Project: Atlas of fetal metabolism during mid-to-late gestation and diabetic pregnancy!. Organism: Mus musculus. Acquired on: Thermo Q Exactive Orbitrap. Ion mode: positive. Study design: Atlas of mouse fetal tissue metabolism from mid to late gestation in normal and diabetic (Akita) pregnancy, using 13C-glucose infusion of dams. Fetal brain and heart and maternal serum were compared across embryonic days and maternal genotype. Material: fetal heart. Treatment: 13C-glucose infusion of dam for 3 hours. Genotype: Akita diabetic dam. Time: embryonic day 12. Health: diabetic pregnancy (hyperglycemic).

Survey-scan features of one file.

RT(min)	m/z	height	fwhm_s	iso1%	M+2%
8.74	180.045	2.8e4	42	-	-
8.74	268.067	2.7e4	19	-	-
8.74	176.067	2.4e4	19	-	-
8.74	442.186	2.3e4	16	-	-
8.74	646.043	2.3e4	16	-	-
8.74	146.027	2.1e4	19	-	-
8.74	212.009	2.1e4	29	-	-
8.74	639.125	2.0e4	16	-	-
8.74	506.015	1.8e4	19	-	-
8.74	198.040	1.7e4	13	-	-
8.74	630.132	1.7e4	13	-	-
8.74	232.046	1.5e4	13	-	-
8.74	186.124	1.4e4	46	-	-
8.74	365.207	1.4e4	187	-	-
8.74	637.137	1.3e4	13	-	-
8.74	278.212	1.2e4	16	-	-
8.80	515.149	4.4e4	19	-	-
8.80	217.155	4.1e4	23	-	-
8.80	169.025	3.7e4	16	-	-
8.80	262.069	3.3e4	16	-	-
8.80	212.115	3.2e4	26	-	-
8.80	90.092	3.0e4	46	-	-
8.80	290.049	2.5e4	19	-	-
8.80	248.077	2.0e4	36	-	-
8.80	450.128	1.8e4	22	-	-
8.80	185.056	1.6e4	22	-	-
8.80	432.238	1.6e4	52	-	-
8.80	347.168	1.5e4	16	-	-
8.80	342.203	1.4e4	29	-	-
8.80	166.065	1.2e4	42	-	-
8.80	157.123	1.1e4	26	-	-
8.80	223.097	8.8e3	39	-	-
8.80	217.082	8.6e3	36	-	-
8.85	353.063	2.0e5	16	-	-
8.85	235.093	1.9e5	20	14	-
8.85	749.109	8.8e4	16	-	-
8.85	212.073	4.0e4	26	-	-
8.85	771.091	2.6e4	13	-	-
8.85	292.114	2.5e4	13	-	-
8.85	296.098	2.4e4	16	-	-
8.85	591.040	2.3e4	16	-	-
8.85	272.088	1.7e4	13	-	-
8.85	193.134	1.5e4	166	-	-
8.85	249.197	9.5e3	26	-	-
8.85	189.123	7.9e3	26	-	-
8.91	569.057	1.1e5	19	-	-
8.91	382.135	5.2e4	23	-	-
8.91	309.166	5.2e4	23	-	-
8.91	241.049	2.9e4	16	-	-
8.91	441.058	2.5e4	19	-	-
8.91	293.085	2.1e4	19	-	-
8.91	315.186	1.6e4	16	-	-
8.91	229.155	1.0e4	39	-	-
8.91	289.162	9.8e3	13	-	-
8.96	349.055	1.8e5	16	11	-
8.96	220.004	1.4e5	23	-	-
8.96	325.093	1.4e5	19	-	-
8.96	262.104	1.1e5	29	13	-
8.96	232.141	6.9e4	19	-	-
8.96	185.991	6.4e4	19	-	-
8.96	327.009	6.2e4	23	-	-
8.96	142.008	5.2e4	16	-	-
8.96	142.072	4.6e4	13	-	-
8.96	422.126	4.4e4	19	-	-
8.96	710.076	4.4e4	13	-	-
8.96	262.027	4.1e4	16	-	-
8.96	179.983	4.1e4	23	-	-
8.96	142.033	3.7e4	20	-	-
8.96	382.201	3.1e4	39	-	-
8.96	158.081	3.1e4	58	-	-
8.96	137.046	3.0e4	20	-	-
8.96	241.986	3.0e4	19	-	-
8.96	221.000	2.9e4	16	-	-
8.96	246.049	2.8e4	16	-	-
8.96	204.135	2.5e4	13	-	-
8.96	205.023	2.5e4	16	-	-
8.96	142.020	2.4e4	16	-	-
8.96	142.022	2.1e4	16	-	-
8.96	156.129	2.1e4	26	-	-
8.96	231.027	2.1e4	42	-	-
8.96	143.024	2.0e4	20	-	-
8.96	541.165	1.8e4	16	-	-
8.96	431.092	1.8e4	13	-	-
8.96	290.085	1.7e4	13	-	-
8.96	582.078	1.6e4	16	-	-
8.96	522.203	1.6e4	29	-	-
8.96	611.234	1.4e4	13	-	-
8.96	757.196	1.2e4	13	-	-
9.01	565.085	1.5e5	13	-	-
9.01	250.051	1.5e5	16	-	-
9.01	315.159	1.5e5	51	11	-
9.01	446.047	1.4e5	16	-	-
9.01	343.013	1.2e5	16	-	-
9.01	268.103	9.1e4	26	-	-
9.01	466.021	8.2e4	16	-	-
9.01	205.035	6.4e4	23	-	-
9.01	490.074	6.3e4	16	-	-
9.01	131.118	5.1e4	23	-	-
9.01	295.150	4.9e4	23	-	-
9.01	319.162	4.6e4	13	-	-
9.01	364.995	4.3e4	16	-	-
9.01	146.165	3.9e4	13	-	-
9.01	494.134	3.7e4	16	-	-
9.01	375.097	3.2e4	16	-	-
9.01	631.095	2.6e4	13	-	-
9.01	236.073	2.0e4	19	-	-
9.01	120.967	1.9e4	36	-	-
9.01	321.002	1.8e4	13	-	-
9.01	346.041	1.8e4	33	-	-
9.01	301.170	1.6e4	26	-	-
9.01	160.108	1.5e4	23	-	-
9.01	371.037	1.3e4	16	-	-
9.01	201.965	1.2e4	13	-	-
9.01	245.090	1.2e4	20	-	-
9.07	244.079	1.2e5	17	7	-
9.07	180.088	4.8e4	45	-	-
9.07	221.077	4.4e4	20	-	-
9.07	141.981	3.3e4	19	-	-
9.07	219.027	3.2e4	17	-	-
9.07	261.121	2.3e4	20	-	-
9.07	248.053	2.3e4	20	-	-
9.07	372.046	1.8e4	17	-	-
9.07	142.050	1.4e4	16	-	-
9.07	304.162	1.2e4	16	-	-
9.12	184.024	5.1e4	20	-	-
9.12	383.116	3.6e4	13	-	-
9.12	142.046	3.2e4	17	-	-
9.12	338.077	3.1e4	13	-	-
9.12	283.967	2.5e4	13	-	-
9.12	282.101	2.5e4	33	-	-
9.12	248.088	2.3e4	20	-	-
9.12	321.952	1.7e4	17	-	-
9.12	476.094	1.6e4	13	-	-
9.12	253.009	1.1e4	13	-	-
9.12	218.125	1.1e4	26	-	-
9.12	123.085	7.1e3	26	-	-
9.18	104.121	1.9e5	17	11	-
9.18	104.093	8.6e4	26	13	-
9.18	335.074	7.7e4	17	-	-
9.18	324.059	7.4e4	26	-	-
9.18	104.135	7.3e4	30	-	-
9.18	299.970	4.9e4	13	-	-
9.18	410.123	4.4e4	17	-	-
9.18	104.117	4.2e4	23	-	-
9.18	261.985	3.7e4	16	-	-
9.18	338.086	3.3e4	20	-	-
9.18	457.926	2.9e4	13	-	-
9.18	401.919	2.7e4	13	-	-
9.18	697.217	2.4e4	20	-	-
9.18	294.082	1.7e4	13	-	-
9.18	473.904	1.5e4	13	-	-
9.18	381.944	1.4e4	13	-	-
9.18	492.009	1.3e4	17	-	-
9.18	304.080	1.3e4	17	-	-
9.24	198.098	1.8e5	20	5	-
9.24	104.094	1.1e5	23	10	-
9.24	104.079	1.1e5	23	-	-
9.24	402.056	5.6e4	23	16	-
9.24	379.937	4.6e4	13	-	-
9.24	104.099	3.9e4	16	-	-
9.24	459.902	3.7e4	13	-	-
9.24	104.102	3.3e4	23	-	-
9.24	104.192	3.1e4	13	-	-
9.24	617.950	2.8e4	30	52	-
9.24	617.824	2.4e4	33	-	-
9.24	424.039	1.9e4	23	-	-
9.24	499.896	1.5e4	16	-	-
9.24	359.962	1.3e4	13	-	-
9.24	116.011	1.1e4	17	-	-
9.24	408.077	1.1e4	20	-	-
9.24	706.084	9.4e3	23	-	-
9.24	705.942	7.7e3	23	-	-
9.29	389.132	1.1e5	20	14	-
9.29	256.928	5.4e4	27	-	-
9.29	414.885	4.6e4	23	-	-
9.29	336.894	4.2e4	20	-	-
9.29	358.876	4.1e4	23	-	-
9.29	148.097	2.9e4	33	-	-
9.29	353.921	2.8e4	23	-	-
9.29	416.861	2.5e4	13	-	-
9.29	433.887	2.5e4	16	-	-
9.29	438.843	2.2e4	13	-	-
9.29	207.006	2.0e4	17	-	-
9.29	588.088	2.0e4	13	-	-
9.29	109.029	2.0e4	17	-	-
9.29	366.081	1.9e4	23	-	-
9.29	212.075	1.6e4	17	-	-
9.29	174.040	1.5e4	20	-	-
9.29	148.114	1.4e4	17	-	-
9.29	570.795	1.1e4	16	-	-
9.29	460.868	1.0e4	16	-	-
9.29	706.370	8.7e3	27	-	-
9.29	239.149	7.1e3	20	-	-
9.34	104.096	2.4e5	30	4	-
9.34	278.910	4.1e4	27	-	-
9.34	469.050	3.0e4	16	-	-
9.34	338.902	2.4e4	27	-	-
9.34	373.912	2.0e4	30	-	-
9.34	528.840	2.0e4	16	-	-
9.34	714.154	1.6e4	27	-	-
